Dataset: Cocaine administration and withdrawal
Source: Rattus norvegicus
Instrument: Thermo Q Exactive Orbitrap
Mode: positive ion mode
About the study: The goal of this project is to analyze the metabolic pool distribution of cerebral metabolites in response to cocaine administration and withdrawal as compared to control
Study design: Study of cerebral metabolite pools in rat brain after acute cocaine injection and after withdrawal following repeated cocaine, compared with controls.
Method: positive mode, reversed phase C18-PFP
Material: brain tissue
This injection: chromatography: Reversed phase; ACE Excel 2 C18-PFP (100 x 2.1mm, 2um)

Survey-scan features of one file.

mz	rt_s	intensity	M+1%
247.2	300	3.8e4	-
394.2	300	3.1e4	-
250.1	301	4.7e4	-
196.9	301	1.1e5	-
304.0	302	6.0e4	-
269.0	302	5.7e4	-
232.1	302	8.4e4	-
264.0	302	7.0e4	-
215.1	302	6.0e4	-
326.4	302	8.5e4	-
221.2	302	4.4e4	-
299.3	303	8.4e4	-
258.0	303	8.1e4	-
254.1	303	7.4e4	-
237.2	303	4.3e4	-
287.1	303	3.4e4	-
294.1	303	9.3e4	-
351.3	303	3.4e4	-
484.2	303	3.1e4	-
639.0	303	3.0e4	-
208.2	303	2.6e4	-
248.1	304	9.5e4	-
447.1	304	5.1e4	45
592.8	304	4.8e4	-
397.2	304	3.4e4	-
388.4	304	3.1e4	-
398.4	304	2.8e4	-
540.1	304	2.7e4	-
295.2	304	6.2e4	-
558.4	304	3.7e4	-
622.7	304	2.9e4	-
563.5	304	2.8e4	-
655.4	304	2.7e4	-
464.1	304	2.7e4	-
492.1	304	2.6e4	41
486.6	304	2.6e4	-
239.2	304	7.9e4	-
233.2	304	7.6e4	-
216.2	304	7.2e4	-
526.3	304	4.3e4	54
391.1	304	4.0e4	-
373.2	304	3.3e4	-
417.2	304	2.7e4	-
502.3	304	2.6e4	-
424.2	305	3.2e4	-
881.9	305	2.7e4	-
402.2	305	2.6e4	-
389.2	305	8.0e4	-
251.1	305	7.9e4	-
339.3	305	6.8e4	-
483.2	305	3.5e4	-
353.3	305	2.7e4	-
519.8	306	1.1e5	36
285.1	306	5.1e4	-
400.5	306	5.8e4	-
96.0	306	5.6e4	-
525.3	306	4.4e4	-
267.2	307	1.3e5	-
454.1	307	8.3e4	42
302.1	307	8.1e4	-
539.4	307	5.4e4	-
459.4	307	4.2e4	-
538.2	307	3.8e4	-
303.1	307	3.7e4	-
545.5	307	3.4e4	-
503.3	307	3.4e4	-
554.2	307	2.8e4	-
543.3	307	2.7e4	-
487.3	307	2.7e4	-
570.2	307	1.1e5	40
325.2	307	9.1e4	-
426.4	307	5.2e4	-
523.1	307	4.9e4	48
569.4	307	4.1e4	-
341.3	307	3.2e4	-
277.2	308	8.7e4	-
279.1	308	8.3e4	-
430.4	308	3.6e4	-
449.9	308	2.9e4	-
305.2	308	2.7e4	-
417.4	308	2.7e4	-
244.1	308	1.1e5	-
228.3	308	1.1e5	-
276.1	308	4.7e4	-
243.1	309	7.9e4	-
351.3	309	4.1e4	-
275.1	309	3.7e4	-
616.3	309	3.1e4	-
305.5	309	2.9e4	-
639.6	309	2.8e4	-
435.3	309	2.7e4	-
225.2	309	9.0e4	-
259.2	309	7.0e4	-
265.3	309	5.5e4	-
344.1	309	5.0e4	-
328.3	309	3.7e4	-
345.3	310	6.4e4	-
428.3	310	6.2e4	-
322.4	310	5.6e4	-
327.3	310	4.9e4	-
382.4	310	4.0e4	-
241.2	310	3.9e4	-
589.9	310	3.7e4	-
668.4	310	3.1e4	-
575.9	310	2.7e4	-
509.4	310	2.7e4	-
383.0	310	1.0e5	-
669.3	310	7.0e4	50
377.4	310	5.3e4	-
455.9	310	5.0e4	-
598.0	310	4.9e4	49
369.2	310	2.8e4	-
574.2	311	6.9e4	44
466.1	311	6.7e4	-
213.1	311	5.8e4	-
343.2	311	5.4e4	-
298.2	311	4.7e4	-
388.1	311	4.6e4	-
595.2	311	3.6e4	-
440.5	311	3.1e4	-
562.6	311	2.9e4	-
564.0	311	2.8e4	-
393.3	311	2.7e4	-
600.0	311	2.7e4	-
490.9	311	2.7e4	-
592.3	311	2.6e4	-
297.2	311	1.1e5	-
296.1	311	6.0e4	-
414.8	311	3.4e4	-
387.2	311	3.1e4	-
639.1	311	2.7e4	-
468.1	311	2.6e4	-
294.1	311	5.8e4	-
650.6	311	5.7e4	67
236.2	311	5.5e4	-
649.9	311	4.5e4	-
626.2	311	4.2e4	-
642.3	312	1.0e5	38
605.5	312	3.2e4	-
394.7	312	2.7e4	-
440.0	312	2.6e4	-
431.4	312	3.0e4	-
501.2	312	2.7e4	-
342.2	313	1.2e5	-
249.2	313	6.4e4	-
456.5	313	6.2e4	-
341.5	313	6.0e4	-
534.0	313	4.9e4	-
533.6	313	4.4e4	-
231.1	313	4.3e4	-
409.2	313	3.8e4	-
608.5	313	3.4e4	-
907.0	313	2.9e4	-
452.3	313	2.7e4	-
95.8	313	4.3e4	-
457.7	313	3.4e4	-
316.2	313	3.0e4	-
569.1	313	2.8e4	-
404.1	313	2.7e4	-
256.3	313	4.1e4	-
364.2	313	2.6e4	-
360.0	314	9.1e4	-
365.3	314	3.6e4	-
581.8	314	2.7e4	-
314.2	314	9.4e4	31
319.3	314	6.2e4	-
423.2	314	5.0e4	45
269.0	314	4.7e4	-
567.0	314	3.4e4	-
555.6	314	2.8e4	-
262.0	315	1.0e5	-
268.2	315	5.6e4	-
281.2	315	3.4e4	-
434.1	315	2.9e4	-
586.9	315	2.7e4	-
518.5	315	2.7e4	-
149.2	315	6.5e4	-
783.8	315	5.5e4	-
329.0	315	5.0e4	-
91.2	315	4.3e4	-
446.2	315	3.6e4	-
907.2	315	3.4e4	85
406.2	315	2.6e4	-
301.3	316	9.6e4	-
278.4	316	7.7e4	-
329.3	316	7.5e4	-
422.2	316	5.7e4	-
463.3	316	5.1e4	-
476.1	316	4.1e4	-
607.5	316	3.7e4	-
784.4	316	3.5e4	-
429.3	316	3.4e4	-
578.8	316	3.2e4	-
714.3	316	3.0e4	-
430.1	316	2.7e4	-
461.3	316	9.7e4	43
105.0	316	6.6e4	-
420.1	316	4.6e4	-
392.2	316	3.9e4	-
425.3	316	3.6e4	-
506.1	316	3.4e4	-
144.4	316	3.2e4	-
684.2	316	3.0e4	57
646.0	316	7.8e4	-
649.6	316	3.4e4	-
271.1	317	6.7e4	-
219.3	317	5.2e4	-
418.0	317	2.7e4	-
101.2	317	9.5e4	-
255.0	317	5.2e4	-
538.3	317	4.2e4	-
338.1	317	3.8e4	-
95.5	317	3.1e4	-
539.2	317	2.9e4	-
558.0	317	2.8e4	-
399.2	318	5.3e4	-
537.6	318	3.4e4	-
421.3	318	3.4e4	-
536.2	318	3.3e4	-
585.4	318	2.7e4	-
505.3	318	2.6e4	-
500.1	318	2.6e4	-
653.3	318	3.1e4	-
675.5	318	3.0e4	-
812.4	318	2.9e4	-
672.8	318	2.9e4	-
665.5	318	2.7e4	58
340.2	319	5.8e4	-
345.2	319	4.0e4	-
619.6	319	3.9e4	-
663.6	319	3.7e4	-
582.4	319	3.4e4	-
661.7	319	3.3e4	-
220.2	319	3.2e4	-
622.4	319	2.8e4	-
576.4	319	2.7e4	-
508.4	319	2.6e4	-
594.5	319	4.6e4	-
310.2	319	4.0e4	-
402.1	319	3.3e4	-
308.2	319	3.1e4	-
513.6	319	3.0e4	-
516.5	319	2.9e4	-
498.3	319	2.7e4	-
233.3	319	2.7e4	-
285.4	319	2.6e4	-
371.2	320	4.6e4	-
390.2	320	2.9e4	-
525.0	320	2.9e4	-
636.5	320	2.7e4	-
814.5	320	9.3e4	48
613.3	320	8.9e4	-
639.2	320	8.1e4	-
273.1	320	7.2e4	-
207.2	320	6.2e4	-
295.2	320	5.8e4	-
907.8	320	4.9e4	-
643.4	320	4.6e4	-
274.2	320	4.5e4	-
811.4	320	3.5e4	-
467.2	320	3.4e4	-
341.2	320	3.3e4	-
836.6	320	3.1e4	-
374.1	320	3.0e4	-
774.4	320	3.0e4	-
605.4	320	2.9e4	-
448.2	320	2.8e4	-
533.2	320	2.6e4	-
728.4	320	2.6e4	-
864.6	320	2.6e4	-
810.3	320	2.6e4	-
396.2	320	2.6e4	-
257.2	321	1.0e5	-
718.3	321	7.4e4	-
253.2	321	6.0e4	-
906.0	321	5.2e4	-
617.5	321	4.6e4	-
358.2	321	4.5e4	-
269.2	321	4.5e4	-
881.3	321	4.3e4	-
264.2	321	4.1e4	-
403.3	321	3.7e4	-
258.1	321	3.2e4	-
831.5	321	3.2e4	69
554.3	321	3.1e4	-
484.3	321	3.0e4	-
347.4	321	2.9e4	-
879.7	321	2.7e4	-
536.6	321	2.7e4	-
882.2	321	4.0e4	-
572.4	321	3.0e4	-
591.3	321	2.7e4	-
904.0	321	2.7e4	-
550.9	321	1.1e5	-
289.3	321	6.5e4	-
662.4	321	5.1e4	-
287.2	321	4.3e4	-
239.2	321	3.9e4	-
352.2	321	3.8e4	-
401.3	321	3.5e4	-
462.7	321	2.7e4	-
462.0	321	2.7e4	-
557.2	321	2.6e4	-
312.3	322	5.0e4	-
309.3	322	4.9e4	-
405.4	322	3.1e4	-
440.3	322	2.7e4	-
538.1	322	2.7e4	-
444.3	322	5.7e4	-
400.2	322	5.6e4	-
611.4	322	5.3e4	-
532.5	322	4.6e4	-
356.2	322	4.4e4	-
488.5	322	4.2e4	-
445.3	322	4.0e4	-
405.6	322	3.3e4	-
298.2	322	2.8e4	-
642.2	323	3.2e4	-
659.6	323	3.1e4	-
914.5	323	3.1e4	-
548.2	323	3.1e4	-
695.6	323	2.7e4	-
489.2	323	2.7e4	-
542.4	323	1.1e5	51
500.2	323	8.7e4	-
236.3	323	6.3e4	-
228.3	323	5.2e4	-
595.4	323	2.9e4	-
533.3	324	8.1e4	-
288.9	324	7.5e4	-
244.2	324	6.7e4	-
501.3	324	6.6e4	-
497.3	324	6.1e4	-
471.5	324	4.6e4	37
464.3	324	4.3e4	-
517.5	324	3.5e4	-
904.4	324	3.5e4	-
494.2	324	1.1e5	33
537.4	324	6.6e4	-
535.3	324	6.4e4	-
540.2	324	5.7e4	-
518.4	324	5.3e4	50
316.2	324	4.8e4	-
614.3	324	4.7e4	55
491.3	324	3.7e4	-
636.9	324	3.7e4	-
254.3	324	3.1e4	-
504.9	324	2.7e4	-
549.1	324	2.6e4	-
536.2	324	5.8e4	-
477.2	324	3.5e4	-
219.2	324	2.9e4	-
373.3	325	4.6e4	-
791.0	325	3.2e4	-
620.0	325	2.8e4	-
790.4	325	2.7e4	-
368.2	325	8.2e4	-
307.3	325	2.7e4	-
379.4	326	4.8e4	-
905.7	326	3.6e4	-
684.3	326	3.6e4	-
680.2	326	3.4e4	-
617.3	326	3.0e4	-
474.3	326	4.7e4	-
719.5	326	4.2e4	46
568.5	326	4.0e4	-
302.1	326	3.9e4	-
511.5	326	3.4e4	-
472.1	326	3.3e4	-
490.5	326	2.7e4	-
580.3	326	2.6e4	-
640.3	326	9.4e4	39
714.3	326	8.8e4	53
516.3	326	5.1e4	-
723.5	326	3.7e4	-
643.6	326	3.4e4	-
584.0	326	3.2e4	-
426.0	326	2.9e4	-
242.8	326	2.9e4	-
514.7	326	2.9e4	-
599.5	326	2.6e4	-
904.0	326	2.6e4	-
634.4	327	9.1e4	53
678.5	327	7.7e4	68
630.4	327	4.9e4	48
498.4	327	4.7e4	-
443.6	327	4.5e4	-
683.5	327	4.3e4	-
766.4	327	4.1e4	-
767.4	327	3.7e4	-
586.3	327	3.5e4	-
810.5	327	3.5e4	-
549.5	327	3.4e4	-
672.4	327	3.3e4	-
682.2	327	3.0e4	-
617.6	327	2.9e4	-
428.2	327	2.9e4	-
515.3	327	2.7e4	-
429.3	327	2.7e4	-
907.0	327	2.6e4	-
